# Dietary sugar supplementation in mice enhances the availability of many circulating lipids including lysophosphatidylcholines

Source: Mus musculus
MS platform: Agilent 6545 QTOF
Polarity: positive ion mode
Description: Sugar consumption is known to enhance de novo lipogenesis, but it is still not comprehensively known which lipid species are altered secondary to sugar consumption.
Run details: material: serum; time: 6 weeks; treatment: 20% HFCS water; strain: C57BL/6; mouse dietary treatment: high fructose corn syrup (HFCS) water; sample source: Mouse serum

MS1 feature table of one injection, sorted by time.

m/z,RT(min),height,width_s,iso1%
201.2,1.36,4.8e2,5,-
172.1,1.36,4.4e2,4,-
250.2,1.36,4.2e2,9,-
522.3,1.36,4.0e2,7,-
489.3,1.36,4.0e2,5,-
318.2,1.36,3.5e2,2,-
191.0,1.37,1.6e3,4,-
247.1,1.37,1.6e3,3,-
167.1,1.37,1.4e3,4,-
214.1,1.37,1.2e3,3,-
150.1,1.37,1.2e3,7,-
184.1,1.37,1.1e3,3,-
226.1,1.37,1.1e3,4,-
253.1,1.37,1.0e3,6,-
195.1,1.37,9.1e2,3,-
622.4,1.37,8.8e2,6,37
197.2,1.37,7.3e2,6,-
168.1,1.37,6.8e2,4,-
226.2,1.37,5.5e2,8,-
216.2,1.37,5.3e2,4,-
406.2,1.37,5.0e2,5,-
627.3,1.37,4.7e2,4,-
187.1,1.37,4.7e2,5,-
219.1,1.37,4.3e2,4,-
426.2,1.37,3.6e2,2,-
244.1,1.37,3.4e2,6,-
167.2,1.38,1.4e3,3,-
385.1,1.38,1.1e3,4,-
242.1,1.38,1.0e3,7,-
539.3,1.38,7.6e2,5,-
284.2,1.38,7.4e2,4,-
429.2,1.38,6.3e2,4,-
701.4,1.38,5.8e2,5,-
478.3,1.38,4.6e2,5,-
252.2,1.38,4.5e2,8,-
555.3,1.38,4.4e2,5,-
474.3,1.38,3.9e2,12,-
267.2,1.38,3.6e2,5,-
652.4,1.39,2.3e3,5,-
297.2,1.39,1.3e3,4,21
318.2,1.39,1.2e3,5,-
423.2,1.39,1.1e3,5,-
657.4,1.39,9.1e2,5,33
341.1,1.39,8.6e2,6,-
362.2,1.39,8.5e2,5,-
194.2,1.39,7.9e2,5,-
222.1,1.39,5.3e2,7,-
638.4,1.39,5.1e2,5,58
206.2,1.39,5.0e2,7,-
745.4,1.39,4.8e2,3,-
348.1,1.39,4.5e2,3,-
473.2,1.39,4.4e2,4,-
682.4,1.39,4.3e2,5,-
547.3,1.39,4.0e2,5,-
200.1,1.39,4.0e2,3,-
526.9,1.39,3.8e2,5,-
249.2,1.39,3.5e2,2,-
188.1,1.40,1.7e3,8,-
565.4,1.40,1.4e3,7,28
247.1,1.40,1.3e3,3,-
459.3,1.40,1.1e3,7,-
150.1,1.40,8.9e2,5,-
418.3,1.40,8.6e2,8,-
506.3,1.40,8.2e2,7,38
550.3,1.40,7.7e2,7,52
503.3,1.40,7.2e2,7,-
341.2,1.40,6.8e2,5,-
162.1,1.40,6.5e2,4,-
583.3,1.40,6.4e2,4,-
594.4,1.40,6.2e2,6,-
178.1,1.40,5.3e2,9,-
224.2,1.40,4.8e2,8,-
384.2,1.40,3.8e2,8,-
385.2,1.40,3.8e2,7,-
415.3,1.41,2.2e3,7,-
613.3,1.41,1.8e3,5,30
227.0,1.41,1.7e3,3,-
363.2,1.41,1.7e3,3,-
155.2,1.41,1.2e3,6,-
467.3,1.41,8.0e2,6,-
159.1,1.41,7.4e2,6,-
225.2,1.41,6.2e2,8,-
172.1,1.41,4.0e2,7,-
179.2,1.41,3.7e2,5,-
379.2,1.41,2.0e3,4,23
229.1,1.41,7.1e2,2,-
193.1,1.41,6.9e2,10,-
220.1,1.41,6.8e2,4,-
249.1,1.41,6.7e2,5,-
511.3,1.41,6.3e2,5,-
296.2,1.41,4.4e2,7,-
430.9,1.41,4.1e2,3,-
702.9,1.41,3.5e2,3,-
335.2,1.42,2.1e3,5,-
384.8,1.42,1.9e3,3,-
385.3,1.42,1.2e3,3,-
462.3,1.42,8.3e2,7,-
768.5,1.42,6.3e2,2,-
848.5,1.42,3.3e2,11,-
433.3,1.43,2.0e3,6,21
